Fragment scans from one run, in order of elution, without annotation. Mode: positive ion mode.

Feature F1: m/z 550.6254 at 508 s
550.626 : 100
547.451 : 6
523.747 : 4
507.483 : 4
436.271 : 3
353.100 : 4
347.142 : 3
315.084 : 4
313.275 : 4
309.116 : 4
300.809 : 3
299.337 : 5
298.336 : 4
282.266 : 4
275.185 : 4
265.136 : 4
239.080 : 4
233.081 : 3
221.027 : 3
184.871 : 6
179.083 : 5
162.974 : 3
142.910 : 4
139.092 : 5
128.929 : 4
123.014 : 4
109.037 : 3
90.946 : 4

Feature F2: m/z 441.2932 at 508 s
441.292 : 100
439.243 : 14
439.179 : 6
438.221 : 4
395.315 : 5
385.143 : 4
383.293 : 4
374.927 : 5
365.181 : 4
358.208 : 4
351.197 : 4
324.936 : 4
322.976 : 4
311.146 : 4
307.110 : 6
251.121 : 4
240.913 : 5
213.119 : 5
207.046 : 4
196.842 : 4
189.134 : 4
181.060 : 6
166.037 : 4
163.050 : 6
123.054 : 8
123.018 : 5
97.040 : 4
80.916 : 7

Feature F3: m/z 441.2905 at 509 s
441.289 : 100
439.228 : 14
378.191 : 5
353.210 : 8
323.090 : 5
291.172 : 5
291.113 : 5
289.055 : 6
289.000 : 5
271.102 : 5
255.102 : 10
253.132 : 10
253.092 : 6
229.982 : 5
223.076 : 7
222.967 : 5
213.089 : 5
205.014 : 5
191.012 : 7
184.871 : 7
137.034 : 5
124.022 : 8
123.056 : 7
113.071 : 5
99.051 : 5
97.034 : 8
82.915 : 6
80.915 : 10

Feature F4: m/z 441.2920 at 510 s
441.289 : 100
439.281 : 8
439.223 : 28
439.190 : 12
439.138 : 12
429.094 : 9
393.230 : 7
368.327 : 7
341.007 : 8
327.089 : 9
323.137 : 13
322.962 : 7
297.117 : 8
274.108 : 12
253.093 : 7
249.122 : 7
213.058 : 8
211.119 : 7
206.875 : 9
197.067 : 7
191.085 : 7
179.047 : 8
165.027 : 10
159.095 : 7
139.048 : 14
131.044 : 8
121.040 : 7
95.057 : 13

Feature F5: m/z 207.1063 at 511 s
207.106 : 100
191.109 : 7
190.063 : 7
180.082 : 8
166.097 : 9
166.073 : 6
165.097 : 41
150.158 : 6
150.045 : 15
149.069 : 5
148.067 : 26
147.077 : 7
124.064 : 13
107.033 : 5
94.985 : 10
83.030 : 8
80.916 : 5

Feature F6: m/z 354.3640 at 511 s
354.360 : 100
352.349 : 9
352.250 : 10
312.317 : 17
310.159 : 6
295.224 : 7
295.101 : 7
279.147 : 6
279.067 : 6
274.075 : 12
263.109 : 6
255.040 : 7
251.108 : 6
241.974 : 6
216.915 : 7
213.100 : 7
205.026 : 6
194.980 : 7
163.052 : 6
157.115 : 6
139.084 : 7
123.093 : 7
123.023 : 11
119.056 : 8
111.092 : 7
97.035 : 14
81.040 : 7
80.912 : 12

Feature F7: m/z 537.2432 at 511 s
537.250 : 69
535.323 : 54
534.342 : 100
454.962 : 50
423.208 : 61
383.168 : 46
371.102 : 59
363.225 : 51
339.138 : 47
336.726 : 43
304.886 : 57
295.140 : 47
283.253 : 46
281.255 : 46
245.059 : 43
239.072 : 50
237.090 : 61
225.023 : 47
218.974 : 56
217.901 : 46
203.037 : 49
202.877 : 47
195.082 : 46
185.879 : 64
139.122 : 60
139.050 : 47
93.001 : 57
80.917 : 50

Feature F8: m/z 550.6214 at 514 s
550.627 : 100
547.371 : 4
469.191 : 2
462.968 : 3
458.125 : 3
451.202 : 3
394.113 : 3
391.345 : 2
321.126 : 3
314.157 : 2
313.148 : 2
298.335 : 7
296.314 : 4
279.067 : 3
268.184 : 3
267.115 : 3
250.164 : 3
238.135 : 3
235.041 : 3
225.004 : 2
209.069 : 3
193.062 : 3
185.870 : 3
169.028 : 3
159.099 : 3
123.017 : 2
121.035 : 3
80.917 : 4

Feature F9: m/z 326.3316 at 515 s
326.330 : 100
324.313 : 5
293.127 : 6
291.062 : 6
285.264 : 4
284.806 : 5
282.302 : 6
269.142 : 5
263.152 : 5
255.064 : 5
241.041 : 5
239.041 : 6
236.115 : 5
197.059 : 5
190.954 : 6
181.063 : 4
158.945 : 13
138.043 : 5
137.106 : 4
137.028 : 14
125.108 : 8
124.062 : 8
123.054 : 10
101.029 : 5
90.946 : 5
83.029 : 6
82.914 : 4
80.913 : 5

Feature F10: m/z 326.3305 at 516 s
326.333 : 100
324.182 : 3
324.154 : 4
310.023 : 3
307.057 : 3
285.322 : 3
284.311 : 3
269.184 : 3
261.749 : 4
259.927 : 3
249.144 : 2
241.054 : 4
221.846 : 3
209.098 : 3
209.061 : 4
207.043 : 3
193.064 : 3
188.055 : 5
184.960 : 2
183.051 : 4
165.131 : 3
163.887 : 2
113.047 : 3
109.036 : 3
90.947 : 3
83.053 : 3
82.912 : 3
80.918 : 3

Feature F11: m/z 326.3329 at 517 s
326.333 : 100
324.314 : 2
324.041 : 3
309.300 : 2
307.268 : 2
291.186 : 2
284.257 : 3
281.193 : 3
279.146 : 2
278.257 : 2
267.102 : 2
255.113 : 3
253.087 : 5
252.180 : 3
249.108 : 4
225.054 : 3
223.113 : 3
198.845 : 2
197.061 : 5
190.881 : 2
168.121 : 3
149.030 : 2
138.036 : 2
137.034 : 2
123.025 : 2
121.040 : 2
111.089 : 2
94.010 : 2

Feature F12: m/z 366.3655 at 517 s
366.369 : 100
364.167 : 8
349.198 : 9
348.213 : 8
323.301 : 7
321.263 : 9
319.145 : 9
284.282 : 62
252.106 : 7
234.905 : 8
211.044 : 7
207.079 : 7
198.020 : 7
193.058 : 7
191.013 : 13
188.887 : 8
184.871 : 10
181.064 : 7
179.044 : 14
178.964 : 11
177.073 : 10
171.083 : 10
170.133 : 9
163.011 : 8
135.054 : 8
102.068 : 11
82.913 : 7
80.918 : 7

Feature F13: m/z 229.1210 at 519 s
229.124 : 100
211.155 : 19
211.103 : 20
193.137 : 44
193.094 : 16
184.871 : 23
178.972 : 27
175.128 : 25
172.067 : 25
170.098 : 19
169.092 : 34
164.131 : 27
159.029 : 21
156.967 : 20
153.931 : 15
141.065 : 24
133.077 : 22
97.038 : 25
95.056 : 37
84.056 : 20
82.913 : 18
81.038 : 27

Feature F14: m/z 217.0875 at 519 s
217.086 : 100
215.109 : 9
198.133 : 4
174.937 : 6
160.986 : 7
152.116 : 6
130.038 : 8
126.074 : 4
124.056 : 7
80.917 : 40

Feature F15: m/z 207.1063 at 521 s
207.110 : 100
166.073 : 16
165.093 : 61
150.040 : 11
148.940 : 4
148.061 : 8
147.101 : 7
125.010 : 9
124.064 : 10
121.072 : 5
118.973 : 7
80.916 : 13

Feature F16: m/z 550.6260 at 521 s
550.625 : 100
547.259 : 3
535.390 : 2
513.393 : 3
512.937 : 3
495.825 : 3
450.133 : 2
446.214 : 4
379.168 : 4
364.282 : 2
323.134 : 2
313.114 : 3
303.152 : 5
299.336 : 3
298.337 : 13
295.106 : 5
276.808 : 3
265.085 : 2
239.113 : 3
213.086 : 3
212.999 : 3
197.061 : 5
192.057 : 2
184.866 : 3
181.059 : 3
153.030 : 3
135.093 : 3
123.015 : 5

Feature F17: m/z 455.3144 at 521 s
455.310 : 100
453.343 : 10
453.305 : 14
453.199 : 37
452.794 : 10
413.989 : 10
412.960 : 10
341.079 : 11
339.148 : 11
309.122 : 14
285.798 : 12
248.864 : 13
235.121 : 10
225.101 : 10
218.106 : 13
215.076 : 10
213.089 : 11
208.890 : 13
195.083 : 22
187.016 : 10
179.044 : 16
148.995 : 10
139.045 : 9
121.032 : 20
111.093 : 12
99.012 : 10
82.913 : 10
80.916 : 20

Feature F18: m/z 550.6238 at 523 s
550.628 : 100
548.617 : 3
548.064 : 3
547.434 : 2
477.233 : 2
468.437 : 2
420.776 : 2
413.182 : 4
383.892 : 3
373.304 : 2
365.162 : 3
358.732 : 2
333.252 : 2
329.152 : 2
323.137 : 4
305.121 : 2
299.341 : 6
298.334 : 22
293.045 : 2
271.102 : 2
237.162 : 2
221.111 : 3
219.072 : 2
179.086 : 3
179.056 : 2
163.090 : 2
137.034 : 2
132.078 : 3

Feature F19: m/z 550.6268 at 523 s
550.627 : 100
548.436 : 3
548.052 : 3
547.435 : 2
547.294 : 2
517.417 : 2
489.395 : 2
431.377 : 2
421.875 : 2
309.157 : 2
305.131 : 2
302.154 : 2
301.128 : 2
300.338 : 2
298.335 : 10
257.112 : 2
253.130 : 2
244.104 : 2
227.035 : 2
208.080 : 3
195.081 : 2
193.062 : 3
184.868 : 2
122.116 : 2
111.088 : 2
97.035 : 2
83.051 : 2
82.916 : 2

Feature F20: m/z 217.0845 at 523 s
199.068 : 38
178.011 : 49
173.043 : 55
172.094 : 54
117.854 : 40
101.030 : 42
90.943 : 40
80.916 : 100

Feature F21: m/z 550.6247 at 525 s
550.628 : 100
548.042 : 3
547.599 : 2
547.423 : 2
547.281 : 3
488.907 : 2
420.378 : 2
389.771 : 2
383.201 : 2
325.108 : 2
311.142 : 2
299.333 : 2
298.331 : 11
289.218 : 2
284.978 : 2
273.073 : 2
257.138 : 2
253.099 : 2
232.119 : 2
221.098 : 3
216.913 : 2
205.140 : 2
196.848 : 2
181.065 : 2
168.053 : 2
153.107 : 2
140.045 : 3
96.896 : 2

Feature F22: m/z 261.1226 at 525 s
255.002 : 87
244.872 : 59
235.877 : 100
226.003 : 59
221.077 : 79
214.967 : 82
169.079 : 92
160.959 : 100
143.974 : 41

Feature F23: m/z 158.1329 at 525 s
158.131 : 100
140.080 : 2
139.041 : 3
99.048 : 5
98.039 : 5

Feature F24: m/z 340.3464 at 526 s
340.347 : 35
338.332 : 100
322.307 : 6
321.305 : 24
303.296 : 9
282.269 : 4
254.231 : 3
212.183 : 3
156.116 : 3
149.112 : 3
142.099 : 5
141.070 : 3
139.089 : 3
135.092 : 3
128.081 : 3
125.108 : 3
125.070 : 4
123.091 : 5
121.075 : 3
111.089 : 7
111.055 : 3
109.074 : 6
100.045 : 4
97.071 : 10
95.056 : 9
86.031 : 4
83.054 : 5
80.916 : 5

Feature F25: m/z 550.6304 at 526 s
550.627 : 100
548.613 : 3
548.504 : 3
547.428 : 3
547.284 : 3
535.947 : 3
487.417 : 3
477.432 : 3
472.974 : 4
455.029 : 2
437.110 : 2
429.213 : 3
399.755 : 2
389.245 : 2
327.025 : 3
298.332 : 17
296.324 : 3
264.120 : 3
263.082 : 2
244.985 : 2
244.828 : 2
226.932 : 2
216.903 : 2
213.054 : 2
207.044 : 2
197.058 : 2
164.060 : 2
98.889 : 2

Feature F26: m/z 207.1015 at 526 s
207.105 : 100
166.077 : 30
165.093 : 68
150.042 : 7
148.994 : 6
148.063 : 28
124.058 : 6

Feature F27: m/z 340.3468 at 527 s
340.347 : 100
338.333 : 96
322.310 : 9
321.304 : 18
304.289 : 4
303.294 : 8
296.317 : 3
254.231 : 3
240.215 : 4
212.182 : 5
191.169 : 3
165.141 : 3
149.110 : 5
135.090 : 4
128.083 : 5
124.093 : 3
121.075 : 3
111.089 : 4
109.074 : 7
100.046 : 5
98.074 : 3
97.070 : 6
97.034 : 4
95.058 : 8
85.071 : 2
83.054 : 7
81.039 : 3
80.914 : 5

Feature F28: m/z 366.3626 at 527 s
366.359 : 100
364.252 : 51
364.149 : 27
349.337 : 36
331.331 : 65
329.151 : 26
307.143 : 33
296.282 : 26
279.094 : 25
270.861 : 34
265.248 : 28
223.074 : 55
206.885 : 24
196.060 : 36
191.008 : 36
183.161 : 34
179.159 : 25
179.049 : 35
169.025 : 24
157.062 : 26
147.072 : 27
125.032 : 37
124.060 : 50
123.017 : 63
97.076 : 37
95.019 : 33
82.914 : 26
80.915 : 45

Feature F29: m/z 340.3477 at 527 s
340.347 : 100
338.332 : 57
338.290 : 2
322.310 : 5
321.303 : 10
304.294 : 2
303.294 : 7
254.234 : 2
237.210 : 2
227.200 : 2
226.201 : 2
198.166 : 3
184.150 : 2
156.116 : 2
149.109 : 3
135.096 : 2
125.069 : 2
123.091 : 4
121.075 : 3
111.088 : 4
111.054 : 2
109.075 : 3
107.056 : 3
99.050 : 2
97.072 : 4
88.048 : 2
83.053 : 5
81.037 : 2

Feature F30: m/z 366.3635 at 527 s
366.362 : 100
364.173 : 14
349.342 : 19
307.172 : 10
305.159 : 12
301.165 : 8
240.227 : 13
237.091 : 11
235.111 : 11
231.083 : 14
207.126 : 9
202.883 : 9
198.847 : 13
197.062 : 8
195.079 : 10
142.103 : 9
136.102 : 8
135.091 : 7
128.080 : 12
123.017 : 15
121.038 : 8
114.064 : 10
111.050 : 9
107.940 : 8
100.047 : 8
97.070 : 8
85.069 : 11
83.052 : 8

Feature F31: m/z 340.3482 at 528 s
340.347 : 100
338.330 : 56
322.309 : 5
321.307 : 10
304.293 : 2
303.292 : 2
296.318 : 2
251.223 : 2
221.211 : 1
170.131 : 1
149.107 : 2
142.099 : 2
139.123 : 1
135.094 : 4
128.082 : 2
125.069 : 1
122.080 : 2
114.062 : 2
111.088 : 2
111.054 : 2
107.057 : 2
100.049 : 4
97.073 : 2
95.058 : 3
85.070 : 1
83.054 : 7
81.039 : 3
80.916 : 3

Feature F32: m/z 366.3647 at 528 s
366.365 : 100
364.161 : 6
350.338 : 4
349.338 : 18
332.344 : 4
310.308 : 6
252.863 : 6
249.092 : 4
240.213 : 7
237.093 : 6
226.196 : 5
219.075 : 4
212.184 : 6
198.166 : 5
195.085 : 4
191.156 : 5
156.116 : 5
135.091 : 5
125.069 : 4
111.088 : 6
107.057 : 5
97.073 : 5
97.035 : 9
95.065 : 5
85.073 : 12
83.054 : 4
82.913 : 4
80.917 : 10

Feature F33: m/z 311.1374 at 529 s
311.137 : 94
309.161 : 27
309.117 : 100
295.220 : 20
269.291 : 19
255.272 : 24
253.121 : 21
252.109 : 21
249.129 : 18
248.124 : 24
237.095 : 36
228.121 : 22
209.055 : 18
194.073 : 21
184.869 : 20
180.049 : 26
179.084 : 19
163.124 : 19
163.050 : 19
149.111 : 25
142.094 : 21
137.034 : 20
135.087 : 19
97.074 : 26
83.054 : 20
82.917 : 19
80.918 : 20
79.015 : 22

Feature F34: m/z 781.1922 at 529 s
781.193 : 100
779.582 : 6
766.526 : 6
665.090 : 5
630.126 : 5
614.905 : 6
521.136 : 5
455.233 : 5
446.119 : 6
419.209 : 6
372.092 : 9
356.059 : 7
334.827 : 5
319.138 : 6
297.071 : 5
283.137 : 6
281.124 : 5
273.256 : 5
240.974 : 5
209.061 : 5
188.986 : 6
180.962 : 6
179.046 : 6
158.942 : 5
135.094 : 5
113.034 : 6
111.092 : 7
107.057 : 5

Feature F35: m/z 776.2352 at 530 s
773.618 : 52
659.319 : 47
639.724 : 34
628.945 : 28
593.950 : 38
549.256 : 27
445.106 : 35
437.191 : 48
429.083 : 42
425.204 : 28
371.096 : 100
359.032 : 36
356.064 : 93
355.067 : 76
343.003 : 32
281.039 : 31
237.093 : 36
223.057 : 45
211.072 : 48
193.064 : 36
177.109 : 28
153.075 : 29
150.024 : 33
149.019 : 61
143.018 : 26
127.002 : 27
99.054 : 28
80.919 : 27

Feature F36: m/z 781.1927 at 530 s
781.192 : 100
779.678 : 2
777.589 : 3
770.501 : 2
471.208 : 2
469.201 : 2
454.946 : 2
447.118 : 3
445.119 : 6
435.307 : 2
431.081 : 2
375.094 : 2
374.091 : 2
372.085 : 3
360.025 : 2
357.075 : 2
357.052 : 3
335.179 : 2
301.046 : 3
281.034 : 6
269.124 : 3
255.098 : 2
223.077 : 2
207.013 : 2
194.979 : 2
123.057 : 2
121.078 : 3
101.029 : 2

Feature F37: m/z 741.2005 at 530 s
739.633 : 17
571.334 : 16
505.100 : 32
504.104 : 43
503.108 : 61
483.358 : 19
429.086 : 25
397.129 : 15
359.017 : 28
356.062 : 17
355.066 : 35
344.967 : 28
341.008 : 20
326.957 : 24
300.055 : 32
299.050 : 94
284.999 : 30
281.038 : 100
248.974 : 17
239.084 : 34
226.023 : 15
207.016 : 35
167.038 : 15
151.019 : 22
149.021 : 19
148.037 : 21
137.032 : 26
123.020 : 22

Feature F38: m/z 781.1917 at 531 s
781.192 : 100
779.608 : 1
778.622 : 2
696.452 : 1
559.116 : 1
505.099 : 1
469.316 : 1
449.104 : 1
447.124 : 2
446.118 : 3
445.118 : 2
391.117 : 1
373.091 : 3
372.096 : 2
371.090 : 4
359.021 : 2
357.066 : 2
356.056 : 2
355.059 : 3
299.060 : 3
298.067 : 1
284.998 : 2
281.036 : 1
266.992 : 1
207.012 : 1
181.065 : 2
139.051 : 1
123.016 : 1

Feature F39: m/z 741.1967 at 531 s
506.095 : 18
505.107 : 28
504.106 : 33
503.101 : 98
431.081 : 32
430.081 : 32
429.082 : 56
359.019 : 28
357.059 : 34
355.063 : 52
344.966 : 53
341.006 : 66
326.955 : 29
301.047 : 37
300.050 : 76
299.047 : 94
284.993 : 22
283.038 : 28
281.038 : 100
240.081 : 19
239.076 : 54
223.071 : 29
223.053 : 28
221.073 : 36
207.015 : 18
167.034 : 26
149.021 : 85
147.044 : 62

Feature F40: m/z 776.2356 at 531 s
519.135 : 20
504.103 : 20
503.105 : 13
447.118 : 47
445.115 : 45
429.091 : 24
389.105 : 21
373.085 : 27
372.097 : 50
371.092 : 100
359.019 : 46
357.058 : 20
356.059 : 22
355.063 : 42
342.010 : 17
341.007 : 22
301.042 : 18
299.067 : 26
297.077 : 22
284.994 : 43
283.039 : 23
282.040 : 12
281.043 : 45
266.983 : 21
223.043 : 38
207.015 : 24
149.023 : 23
147.040 : 13

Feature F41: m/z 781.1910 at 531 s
781.191 : 100
778.221 : 1
744.196 : 1
504.094 : 1
503.112 : 1
447.113 : 1
446.115 : 3
445.114 : 2
429.081 : 1
397.172 : 1
373.089 : 3
372.101 : 2
371.092 : 4
356.066 : 2
355.067 : 3
341.015 : 1
301.045 : 3
300.053 : 1
299.053 : 2
283.042 : 1
282.043 : 1
281.041 : 1
266.985 : 2
225.026 : 1
224.047 : 1
223.054 : 2
207.015 : 1
179.045 : 1

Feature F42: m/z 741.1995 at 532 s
519.138 : 9
505.106 : 28
504.103 : 20
503.103 : 60
430.080 : 20
429.089 : 21
417.019 : 11
416.039 : 12
415.026 : 34
359.016 : 25
356.059 : 13
355.062 : 22
341.008 : 10
326.957 : 15
301.052 : 19
300.052 : 14
299.048 : 100
282.040 : 32
281.037 : 45
266.989 : 12
265.008 : 10
239.081 : 13
225.024 : 9
221.067 : 26
207.019 : 9
181.062 : 10
149.020 : 29
147.045 : 38

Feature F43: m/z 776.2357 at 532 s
773.640 : 19
742.201 : 22
505.099 : 18
504.102 : 27
503.102 : 26
447.102 : 15
446.115 : 68
445.110 : 37
431.086 : 20
430.082 : 21
373.092 : 46
372.099 : 34
371.091 : 100
359.025 : 19
356.062 : 31
355.061 : 53
343.013 : 16
341.011 : 33
299.054 : 39
284.996 : 19
282.041 : 31
281.041 : 55
267.984 : 21
266.984 : 50
265.003 : 15
223.048 : 56
207.014 : 67
147.041 : 17

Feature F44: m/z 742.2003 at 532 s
708.275 : 16
681.421 : 13
651.450 : 14
615.678 : 13
504.105 : 53
503.105 : 39
470.280 : 13
430.106 : 13
429.086 : 74
383.153 : 12
369.114 : 18
360.999 : 19
355.061 : 15
353.261 : 14
344.963 : 20
342.018 : 14
327.966 : 15
326.948 : 15
301.051 : 35
299.052 : 100
296.096 : 15
281.032 : 33
239.081 : 27
225.030 : 16
221.068 : 20
207.013 : 16
149.025 : 32
147.042 : 20

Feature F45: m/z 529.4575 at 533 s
529.452 : 100
527.439 : 41
468.973 : 12
467.362 : 12
457.279 : 12
434.667 : 12
423.839 : 12
341.077 : 12
319.180 : 12
313.246 : 12
311.089 : 19
307.810 : 12
299.968 : 14
287.132 : 15
284.104 : 14
282.123 : 14
237.146 : 14
226.946 : 18
196.847 : 15
190.882 : 59
184.869 : 25
162.880 : 13
138.033 : 14
125.032 : 17
121.040 : 14
113.043 : 12
87.012 : 12
81.036 : 14

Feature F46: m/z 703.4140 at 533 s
703.405 : 100
701.619 : 12
701.420 : 8
701.359 : 10
689.389 : 9
673.392 : 8
672.385 : 7
671.472 : 7
671.378 : 23
647.351 : 8
645.367 : 12
533.474 : 8
530.217 : 7
519.017 : 7
443.183 : 6
402.911 : 6
364.761 : 7
363.133 : 8
336.080 : 7
315.969 : 8
272.973 : 7
255.109 : 8
237.088 : 6
219.019 : 8
190.035 : 11
162.882 : 7
109.035 : 7
101.030 : 7

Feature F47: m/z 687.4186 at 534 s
687.412 : 100
685.583 : 13
685.542 : 10
685.447 : 22
649.012 : 6
648.278 : 6
518.936 : 6
493.988 : 6
348.873 : 8
335.099 : 6
321.164 : 7
261.168 : 6
254.818 : 6
247.040 : 6
223.074 : 7
217.059 : 7
215.114 : 6
201.069 : 6
195.973 : 11
184.873 : 8
174.985 : 7
168.123 : 7
162.981 : 7
137.083 : 6
137.034 : 9
135.090 : 6
123.016 : 7
101.042 : 9

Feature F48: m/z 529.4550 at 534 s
529.460 : 100
527.310 : 11
455.158 : 13
393.129 : 10
365.182 : 14
341.202 : 10
321.083 : 12
307.198 : 12
293.121 : 16
286.111 : 12
283.117 : 10
273.091 : 10
269.127 : 10
265.035 : 10
257.053 : 10
253.077 : 13
239.055 : 12
238.102 : 10
219.016 : 16
209.059 : 14
191.886 : 14
191.007 : 11
190.882 : 56
184.867 : 13
138.882 : 10
137.036 : 10
123.053 : 13
90.945 : 12

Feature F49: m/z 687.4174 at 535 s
687.415 : 100
685.576 : 7
685.436 : 16
685.330 : 4
684.449 : 5
676.729 : 4
669.421 : 3
631.542 : 4
503.915 : 4
482.245 : 4
435.290 : 4
401.166 : 4
387.185 : 4
379.168 : 4
338.075 : 4
308.081 : 3
302.249 : 4
225.100 : 4
223.073 : 3
198.988 : 4
181.061 : 6
171.000 : 6
167.048 : 4
165.061 : 3
143.066 : 3
141.119 : 4
137.032 : 4
83.052 : 3

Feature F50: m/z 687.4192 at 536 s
687.416 : 100
685.560 : 12
685.443 : 37
685.388 : 8
685.333 : 14
673.601 : 9
618.025 : 8
464.271 : 9
451.076 : 8
442.212 : 8
425.214 : 10
344.131 : 8
339.160 : 10
323.133 : 10
285.094 : 8
277.090 : 9
267.145 : 9
261.022 : 8
231.202 : 8
215.137 : 9
213.086 : 8
198.031 : 8
183.077 : 8
165.064 : 9
161.117 : 10
136.981 : 11
115.047 : 8
112.932 : 8

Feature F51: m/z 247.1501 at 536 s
247.154 : 14
230.127 : 1
207.125 : 1
206.119 : 5
205.179 : 1
189.097 : 1
165.087 : 2
148.063 : 6
125.064 : 12
124.090 : 1
124.061 : 100
80.916 : 3

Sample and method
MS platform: maXis
Study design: Evaluation of a fecal sampling kit by LC-MS, comparing swab storage solutions of 95% versus 100% ethanol. Kit components (swabs, solutions) and solvents were run as blanks alongside human fecal swab samples.
This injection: run type: blank
Title: 20200205 FecalKit LCMS Evaluation
Keywords: fecal, swabs
Accession: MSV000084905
